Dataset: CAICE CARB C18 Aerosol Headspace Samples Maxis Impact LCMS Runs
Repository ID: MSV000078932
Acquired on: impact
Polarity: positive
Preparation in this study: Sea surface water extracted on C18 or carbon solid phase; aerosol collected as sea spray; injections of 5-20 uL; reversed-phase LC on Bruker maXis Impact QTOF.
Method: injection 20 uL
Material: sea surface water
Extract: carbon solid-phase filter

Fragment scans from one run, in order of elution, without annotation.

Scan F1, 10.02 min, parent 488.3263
strong (>30%): 150.815 166.092 173.078 184.892 249.070 251.045 272.966 291.902 305.137 307.106 346.786 361.186 363.175 363.299 375.205 410.200 419.220 454.235 485.382 485.418 486.398 486.686

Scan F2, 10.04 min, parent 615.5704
strong (>30%): 166.095 167.049 177.118 185.888 227.196 227.224 233.982 236.168 269.000 283.286 288.018 371.164 406.753 409.400 455.028 483.581 487.709 497.281 498.299 551.378 559.312 567.458

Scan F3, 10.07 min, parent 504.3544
strong (>30%): 291.116 347.181 348.181
medium (5-30%): 76.966 129.985 177.112 185.904 187.000 235.055 235.086 243.128 292.122 342.197 349.175 367.008 403.246 404.250 459.308 460.299 460.328 502.360 502.400

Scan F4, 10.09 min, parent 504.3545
strong (>30%): 235.052 291.119 347.179 403.244
medium (5-30%): 104.990 129.991 236.058 284.838 292.119 299.713 346.787 348.188 357.163 364.183 371.166 371.954 404.236 423.220 425.321 458.364 460.294 501.367

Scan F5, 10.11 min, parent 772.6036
strong (>30%): 133.087 134.091 175.096 177.113 221.142 341.344 371.224 417.003 473.088 503.304 504.320 755.592
medium (5-30%): 97.100 112.131 117.097 208.147 265.165 309.191 342.348 346.859 373.229 385.367

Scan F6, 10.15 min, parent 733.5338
strong (>30%): 733.542
weak (<5%): 112.123 117.091 221.148 222.142 235.176 248.187 414.886 442.292 519.346 520.779 536.087 611.413 624.010 696.078 713.573 715.433 719.828 729.984 730.989 731.409 731.524

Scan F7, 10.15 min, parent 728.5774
strong (>30%): 133.085 341.347 685.438 711.544 728.586
medium (5-30%): 82.036 115.080 139.145 151.099 155.183 175.089 175.109 177.116 178.114 233.186 327.203 473.407 503.116 685.562 685.734 686.452 687.426

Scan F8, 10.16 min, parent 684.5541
strong (>30%): 133.087 177.114 415.257
medium (5-30%): 101.962 131.074 175.091 195.929 196.136 221.142 253.299 265.163 297.316 298.317 341.342 385.370 496.272 520.316 667.536 668.553 669.542 681.428 682.404

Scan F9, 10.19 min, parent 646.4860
strong (>30%): 646.493
medium (5-30%): 256.231 321.273 342.752 535.322 549.321 579.405 586.520 642.922 643.515 643.628 644.615
weak (<5%): 177.109 265.167 313.377 337.329 497.284 502.878 563.396 566.132 601.530 615.549

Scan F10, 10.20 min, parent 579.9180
strong (>30%): 97.037 117.091 159.137 173.149 181.171 220.155 229.903 281.300 282.279 296.331 299.310 304.895 307.111 318.985 323.161 371.214 387.256 419.864 457.342 497.894 537.541 578.410

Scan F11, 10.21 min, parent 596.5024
strong (>30%): 133.088 177.113 310.309 327.201
medium (5-30%): 117.089 122.108 186.997 196.171 228.100 254.301 268.999 311.318 327.333 327.357 328.207 387.373 447.391 519.271 579.487 580.478 581.490 593.408

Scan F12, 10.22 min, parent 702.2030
strong (>30%): 223.064 281.053 355.072 359.030
medium (5-30%): 207.035 224.066 225.050 267.002 267.999 282.054 285.010 297.085 299.064 341.019 356.070 357.068 360.031 371.100 372.105 429.092 445.121 446.127

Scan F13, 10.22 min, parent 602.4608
strong (>30%): 519.264 602.467
medium (5-30%): 169.987 177.113 237.184 268.285 333.030 346.796 374.236 391.270 404.426 432.117 493.223 516.626 520.263 521.261 524.520 526.891 557.494 582.492 600.474 600.882

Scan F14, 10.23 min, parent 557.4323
strong (>30%): 133.090 177.117 185.888 186.993 215.046 225.046 242.896 254.263 280.276 294.003 302.903 399.213 419.859 435.842 459.246 486.783 496.687 513.386 531.333 547.157 553.875 554.367

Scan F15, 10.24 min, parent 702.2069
strong (>30%): 223.066 299.064 355.072
medium (5-30%): 130.140 149.048 224.069 225.045 281.051 285.010 300.070 301.068 303.065 341.018 342.013 356.067 357.068 359.030 372.104 429.099 430.093 431.085 446.129

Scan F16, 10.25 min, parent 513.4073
strong (>30%): 513.415
weak (<5%): 104.995 127.156 133.086 161.017 177.114 184.890 186.998 213.224 229.746 243.156 270.008 293.995 297.319 315.147 324.314 326.164 374.413 473.209 473.758 511.325 511.381

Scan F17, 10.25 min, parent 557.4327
strong (>30%): 557.440
weak (<5%): 104.990 123.115 123.139 129.984 184.892 195.932 257.253 266.254 271.949 276.140 282.279 309.112 315.250 367.805 391.168 411.261 435.854 473.335 482.227 552.715 554.877

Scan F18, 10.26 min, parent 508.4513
strong (>30%): 107.067 133.085 134.092 172.138 177.112 181.983 195.124 231.132 239.147 254.251 293.989 328.791 341.333 346.215 395.372 412.072 429.003 447.287 483.214 492.455 505.271 506.279

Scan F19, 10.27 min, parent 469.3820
strong (>30%): 469.389
weak (<5%): 102.121 162.993 173.079 173.113 177.128 182.993 184.889 187.001 242.849 245.019 257.205 285.305 305.257 326.078 339.983 340.665 385.189 387.277 388.216 430.317 466.368

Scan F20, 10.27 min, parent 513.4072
strong (>30%): 513.415
medium (5-30%): 104.991 186.995 511.503
weak (<5%): 107.970 109.097 124.078 149.135 171.143 184.890 185.899 268.995 358.303 429.262 434.187 441.882 445.278 474.303 504.405 510.350 511.311 511.395

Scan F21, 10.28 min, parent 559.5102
strong (>30%): 557.439 559.517
medium (5-30%): 142.942 178.127 184.892 219.127 226.021 231.026 235.210 306.812 317.159 396.373 412.318 439.402 457.411 467.898 473.365 485.384 500.403 513.314 519.255 531.465

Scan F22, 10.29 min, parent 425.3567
strong (>30%): 425.361
medium (5-30%): 246.897
weak (<5%): 129.986 169.202 173.867 177.112 179.977 184.895 185.883 191.152 213.102 215.124 275.192 275.977 343.141 343.217 364.878 378.274 386.178 401.675 401.807 423.218

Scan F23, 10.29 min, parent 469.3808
strong (>30%): 469.385
medium (5-30%): 69.887 128.956 132.071 158.080 164.811 165.191 199.152 213.227 242.849 274.176 275.129 302.225 385.174 385.295 386.228 403.227 446.092 451.370 464.151 467.356 467.455

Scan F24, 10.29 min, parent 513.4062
strong (>30%): 513.413
medium (5-30%): 131.097 184.891 186.999 208.965 221.145 241.142 262.168 266.887 271.084 273.298 289.898 317.999 318.247 346.818 377.304 387.292 429.319 433.023 495.251 495.398 511.426

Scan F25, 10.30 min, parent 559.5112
strong (>30%): 557.440 559.512
medium (5-30%): 144.076 171.145 175.136 201.115 265.164 282.276 291.882 337.275 349.158 371.173 372.180 437.882 475.330 475.401 499.247 514.716 522.491 547.333 555.425 556.442

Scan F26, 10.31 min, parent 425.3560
strong (>30%): 425.361
medium (5-30%): 184.888 239.074 253.139 256.306 282.975 293.113 310.309 312.017 319.885 324.170 340.324 343.110 346.189 347.148 354.320 356.679 363.247 364.195 377.679 404.139 411.378

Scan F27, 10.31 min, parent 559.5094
strong (>30%): 557.440 559.517
medium (5-30%): 129.987 133.113 151.148 155.112 177.102 182.080 184.893 217.124 231.105 243.153 250.948 280.935 282.300 291.889 335.182 398.026 441.285 536.272 556.509 557.363

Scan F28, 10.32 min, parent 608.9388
strong (>30%): 115.111 117.090 173.153 174.153 199.191 226.192 231.200 239.109 282.288 294.203 300.065 311.318 327.336 329.242 341.018 356.073 527.873 528.403 529.405 548.018 565.573 605.427

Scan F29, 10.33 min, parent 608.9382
strong (>30%): 115.113 117.092 173.156 282.276
medium (5-30%): 103.106 175.138 185.132 204.170 208.032 231.203 232.200 272.862 284.164 284.811 310.312 311.216 369.256 371.230 429.284 443.315 565.573 566.569

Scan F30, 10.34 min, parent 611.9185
strong (>30%): 611.924
medium (5-30%): 115.107 133.088 173.157 185.135 266.996 267.188 281.304 282.279 283.287 299.061 309.329 310.319 311.310 355.086 428.303 445.310 505.357 565.559 581.586 595.489 610.384
